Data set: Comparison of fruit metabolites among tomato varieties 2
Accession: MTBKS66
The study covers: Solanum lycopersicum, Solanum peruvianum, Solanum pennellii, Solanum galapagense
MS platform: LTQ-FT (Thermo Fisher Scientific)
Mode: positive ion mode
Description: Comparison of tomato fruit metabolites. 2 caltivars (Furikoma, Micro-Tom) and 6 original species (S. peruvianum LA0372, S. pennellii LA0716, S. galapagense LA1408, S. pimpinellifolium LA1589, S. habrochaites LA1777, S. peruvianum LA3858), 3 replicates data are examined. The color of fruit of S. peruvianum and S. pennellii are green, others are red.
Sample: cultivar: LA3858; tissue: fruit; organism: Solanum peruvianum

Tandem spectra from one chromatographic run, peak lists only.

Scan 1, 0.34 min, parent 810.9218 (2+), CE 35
736.550 999
680.012 502
788.194 183
666.023 157
1164.451 156
722.576 128
737.476 112
1165.542 101
1065.355 97
1221.570 77

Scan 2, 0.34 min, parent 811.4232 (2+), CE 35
736.762 999
680.224 582
737.574 290
788.492 262
1165.498 204
666.391 192
722.926 173
680.881 120
793.691 110
1164.496 90

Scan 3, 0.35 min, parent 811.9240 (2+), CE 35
737.547 999
680.929 440
736.698 248
788.967 224
680.200 201
794.113 135
723.507 124
1165.652 119
1166.539 117
666.711 112

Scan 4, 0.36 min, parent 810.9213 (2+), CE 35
736.533 999
679.988 467
788.072 200
1164.506 180
666.086 144
737.393 139
722.567 133
1165.528 117
1221.482 91
793.114 73

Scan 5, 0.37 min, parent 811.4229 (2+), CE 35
736.814 999
680.225 501
788.449 226
737.498 201
1165.529 160
680.979 125
666.198 124
722.838 113
793.664 110
1164.651 96

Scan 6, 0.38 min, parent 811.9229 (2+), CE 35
737.532 999
680.769 667
736.891 573
788.830 236
1166.514 200
666.498 161
794.220 156
1165.476 121
679.902 104
723.350 86

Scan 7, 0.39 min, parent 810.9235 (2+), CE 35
736.558 999
679.858 343
680.520 230
1164.528 169
722.987 99
788.509 97
787.783 97
1165.494 96
665.855 92
1065.414 82

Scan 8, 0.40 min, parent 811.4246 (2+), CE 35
736.999 999
680.342 438
1165.536 158
736.331 151
788.319 135
722.776 123
666.181 98
793.694 92
1222.550 71
789.045 68

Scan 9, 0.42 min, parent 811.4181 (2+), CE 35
736.940 999
680.274 390
788.502 219
1165.445 146
680.995 140
722.958 137
666.446 111
1164.438 63
1222.475 63
1066.460 51

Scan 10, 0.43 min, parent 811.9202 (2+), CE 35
737.128 999
680.956 373
737.988 246
788.984 217
680.210 181
1166.480 132
666.926 107
1165.537 103
723.349 99
794.467 65

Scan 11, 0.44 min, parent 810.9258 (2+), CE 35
737.013 999
736.262 985
680.485 544
679.777 512
787.988 258
1164.513 256
1165.547 195
665.834 181
722.393 160
793.053 141

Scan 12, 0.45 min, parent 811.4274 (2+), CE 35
736.786 999
680.570 454
737.474 286
1165.524 183
788.300 183
722.980 163
679.900 152
666.482 148
793.621 117
1066.439 88

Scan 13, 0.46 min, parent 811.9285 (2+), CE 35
737.474 999
680.840 607
736.712 436
788.790 197
1166.427 148
723.261 143
666.723 126
1165.471 122
679.993 111
794.454 106

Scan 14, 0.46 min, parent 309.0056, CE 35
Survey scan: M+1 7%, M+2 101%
280.987 999
245.030 833
266.958 350
203.041 228
265.972 148
280.002 126
201.943 125
246.022 124
210.228 99
244.019 96

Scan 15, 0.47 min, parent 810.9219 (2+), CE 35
736.555 999
679.825 279
680.452 263
1164.502 178
788.003 164
722.584 142
737.388 103
1165.516 88
1221.416 70
1222.547 67

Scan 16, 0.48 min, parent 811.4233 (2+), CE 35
736.935 999
680.554 330
788.595 172
1165.509 156
723.040 147
679.911 120
666.260 113
793.766 106
1164.543 81
1222.535 67

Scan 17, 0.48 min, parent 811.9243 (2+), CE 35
737.562 999
736.826 455
680.943 437
788.940 259
680.185 194
1166.498 159
794.143 147
667.002 115
1165.544 108
723.542 94

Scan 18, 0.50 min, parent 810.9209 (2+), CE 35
736.937 999
736.320 941
679.791 504
680.465 445
1164.522 354
788.097 323
665.831 142
1165.539 137
723.079 128
1221.471 123

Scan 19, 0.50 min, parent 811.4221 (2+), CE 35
736.760 999
680.185 405
737.496 343
788.476 232
681.020 231
1165.555 194
666.183 160
722.755 130
1222.526 88
1164.571 74

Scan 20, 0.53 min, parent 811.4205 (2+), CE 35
736.955 999
680.245 394
788.533 190
1165.564 161
680.918 103
793.663 80
722.836 68
666.258 67
1222.499 62
1066.460 61

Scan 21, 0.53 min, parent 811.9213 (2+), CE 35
737.557 999
736.900 687
680.939 568
788.972 339
680.173 286
1166.555 196
723.399 185
666.642 169
1165.573 155
1067.592 97

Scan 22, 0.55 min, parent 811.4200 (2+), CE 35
736.767 999
680.356 658
737.502 335
1165.592 239
788.504 217
722.926 196
1164.651 130
666.280 115
1222.580 101
1066.509 83

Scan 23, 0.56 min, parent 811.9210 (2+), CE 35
737.460 999
680.940 433
736.653 353
789.002 217
680.156 211
666.679 167
1166.517 151
723.529 128
1165.576 117
802.664 79

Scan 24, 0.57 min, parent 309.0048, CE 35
281.038 999
245.084 910
266.933 371
203.067 212
280.197 200
246.138 153
202.000 119
244.169 110
265.898 109
210.135 107

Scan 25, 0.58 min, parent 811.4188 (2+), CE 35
736.906 999
680.226 393
788.514 173
1165.488 161
680.976 123
666.142 114
722.786 100
793.671 94
1164.433 70
1222.492 64

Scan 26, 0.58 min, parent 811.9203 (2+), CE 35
737.457 999
680.973 391
736.654 246
789.052 194
680.239 186
1166.476 133
723.483 124
666.907 121
1165.513 93
793.840 80

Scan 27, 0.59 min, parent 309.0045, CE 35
280.967 999
245.061 851
266.943 322
203.075 210
246.211 160
244.184 119
201.970 91
265.954 90
209.096 84
210.198 81

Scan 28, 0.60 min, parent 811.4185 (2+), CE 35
736.777 999
680.230 485
737.489 363
1165.531 193
681.049 177
722.814 175
788.401 157
793.687 125
666.189 124
789.071 97

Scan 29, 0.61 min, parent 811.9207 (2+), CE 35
737.471 999
680.943 393
736.715 377
680.156 200
788.808 183
1166.494 137
666.997 122
1165.512 114
723.382 97
794.133 97

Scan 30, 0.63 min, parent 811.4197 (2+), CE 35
736.937 999
680.575 392
788.494 189
1165.550 139
679.909 134
666.241 123
722.759 86
1164.633 79
1066.502 73
793.588 68

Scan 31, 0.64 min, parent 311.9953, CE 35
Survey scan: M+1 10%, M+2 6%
284.016 999
246.037 557
269.966 521
248.033 283
204.108 184
247.164 137
283.340 90
206.006 90
211.072 73
177.089 63

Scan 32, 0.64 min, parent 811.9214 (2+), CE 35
737.500 999
680.947 516
736.713 424
680.157 220
788.872 202
1165.484 172
1166.486 157
723.567 150
667.025 128
794.192 88

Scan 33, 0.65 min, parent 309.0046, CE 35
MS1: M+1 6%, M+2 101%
281.022 999
245.034 961
266.981 351
203.096 222
246.113 132
265.942 126
280.226 124
210.095 108
202.000 106
209.068 79

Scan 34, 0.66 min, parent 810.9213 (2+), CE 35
736.550 999
679.754 321
680.543 243
788.029 209
722.547 156
1164.520 154
1165.509 101
1065.416 94
666.473 89
665.831 82

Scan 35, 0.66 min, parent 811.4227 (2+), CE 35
736.751 999
680.242 478
737.558 333
788.481 244
1165.516 191
666.361 177
680.985 148
722.762 108
1222.546 91
1164.459 80

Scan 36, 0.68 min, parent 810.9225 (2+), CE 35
736.287 999
680.076 860
736.963 795
788.083 278
1164.470 254
1165.516 178
1065.446 142
722.369 139
1221.549 120
793.082 107

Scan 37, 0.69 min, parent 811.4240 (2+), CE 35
736.734 999
680.273 529
737.466 318
788.510 245
1165.491 212
680.943 183
793.655 147
666.190 137
722.714 127
1164.475 83

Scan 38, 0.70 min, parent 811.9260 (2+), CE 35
737.462 999
680.980 416
736.638 282
788.994 216
680.152 191
723.191 164
1166.465 119
794.155 112
1165.499 94
728.635 75

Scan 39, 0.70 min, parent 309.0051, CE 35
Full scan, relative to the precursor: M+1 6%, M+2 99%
280.994 999
245.065 809
266.918 350
202.995 212
280.094 135
265.959 121
246.166 120
209.046 113
202.014 112
244.215 107

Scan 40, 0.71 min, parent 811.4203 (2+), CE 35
736.937 999
680.192 387
680.937 164
1165.601 143
788.275 123
666.221 121
722.793 93
1164.656 87
788.969 71
723.462 59

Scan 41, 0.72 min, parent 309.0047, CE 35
280.982 999
245.033 966
266.963 350
203.046 235
246.057 169
280.151 166
201.994 140
244.090 138
265.949 137
209.131 117

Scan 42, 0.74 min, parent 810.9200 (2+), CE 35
736.529 999
680.043 487
1164.459 171
788.055 151
722.620 128
666.003 111
737.442 109
1165.480 99
793.317 85
1221.599 69

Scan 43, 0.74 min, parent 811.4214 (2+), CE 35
736.720 999
680.575 322
737.441 240
679.955 231
788.305 186
1165.523 167
666.226 137
723.092 135
1164.527 111
794.033 63

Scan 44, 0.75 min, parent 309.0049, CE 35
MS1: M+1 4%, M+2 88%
281.043 999
245.069 849
267.060 279
203.004 210
280.180 134
246.123 123
266.021 120
202.021 112
244.023 103
210.081 102

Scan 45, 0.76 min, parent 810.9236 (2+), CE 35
736.554 999
679.854 330
680.496 230
1164.461 199
788.055 158
666.078 130
737.398 127
1165.506 116
1065.414 85
723.086 71

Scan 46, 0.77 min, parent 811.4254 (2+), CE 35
736.830 999
680.411 584
788.531 260
737.497 216
1165.511 212
723.008 169
666.694 119
728.136 78
794.159 72
666.015 70

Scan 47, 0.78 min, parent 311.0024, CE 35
283.004 999
247.040 596
268.980 414
245.108 356
268.007 167
205.030 155
282.220 143
246.106 113
202.961 90
248.122 89

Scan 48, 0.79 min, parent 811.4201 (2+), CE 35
736.765 999
680.294 443
737.464 378
788.407 219
1165.480 178
666.348 161
680.965 156
1222.483 105
722.814 103
793.978 93

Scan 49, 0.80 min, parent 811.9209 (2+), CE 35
737.338 999
680.604 656
736.674 374
738.043 319
1166.546 203
788.821 193
794.125 161
666.704 160
723.476 150
1165.543 141

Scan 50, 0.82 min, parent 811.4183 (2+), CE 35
736.910 999
680.236 372
1165.519 139
788.317 137
680.960 116
722.735 116
666.419 108
793.550 101
1164.582 70
788.975 63

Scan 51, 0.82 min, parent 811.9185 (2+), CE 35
737.495 999
680.956 442
736.706 339
788.972 253
680.156 236
723.519 117
1166.488 117
1165.561 102
666.944 102
794.082 93

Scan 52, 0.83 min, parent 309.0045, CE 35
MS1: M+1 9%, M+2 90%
281.023 999
245.097 905
266.939 385
203.044 244
280.085 177
246.091 148
265.993 129
244.145 117
201.970 104
210.205 81

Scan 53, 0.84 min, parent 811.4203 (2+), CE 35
736.946 999
680.387 498
788.311 152
722.825 133
1165.533 132
666.164 91
789.019 86
793.651 71
1164.591 67
1222.519 54

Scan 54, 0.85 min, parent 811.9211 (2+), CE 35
737.501 999
736.794 557
681.024 350
680.306 339
788.781 216
1166.525 161
794.160 143
1165.620 130
667.087 123
723.578 92

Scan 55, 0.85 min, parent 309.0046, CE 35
281.015 999
245.028 858
267.003 317
203.082 183
246.121 149
280.039 139
265.972 126
244.009 119
201.990 115
210.154 100

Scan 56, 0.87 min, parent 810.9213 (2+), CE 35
736.382 999
680.042 685
736.987 643
788.092 275
1164.566 274
666.017 213
722.630 194
1165.531 171
1221.495 129
1065.465 124

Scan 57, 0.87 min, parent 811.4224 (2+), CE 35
736.775 999
680.251 454
737.479 331
788.410 217
1165.539 194
681.100 173
666.459 119
722.812 110
1066.469 102
1222.540 88

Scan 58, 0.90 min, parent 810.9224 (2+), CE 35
736.335 999
680.164 814
737.019 758
788.088 310
1164.508 270
666.019 173
722.629 163
1221.545 140
1165.522 127
1065.447 109

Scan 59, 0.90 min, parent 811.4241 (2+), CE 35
737.083 999
680.439 519
788.429 230
736.463 204
722.987 172
1165.566 160
666.204 124
794.093 117
1164.659 97
1222.583 95

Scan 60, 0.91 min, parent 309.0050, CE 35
245.073 999
281.010 996
267.041 365
203.054 228
246.158 164
266.002 152
280.152 151
201.969 145
243.999 134
209.117 109
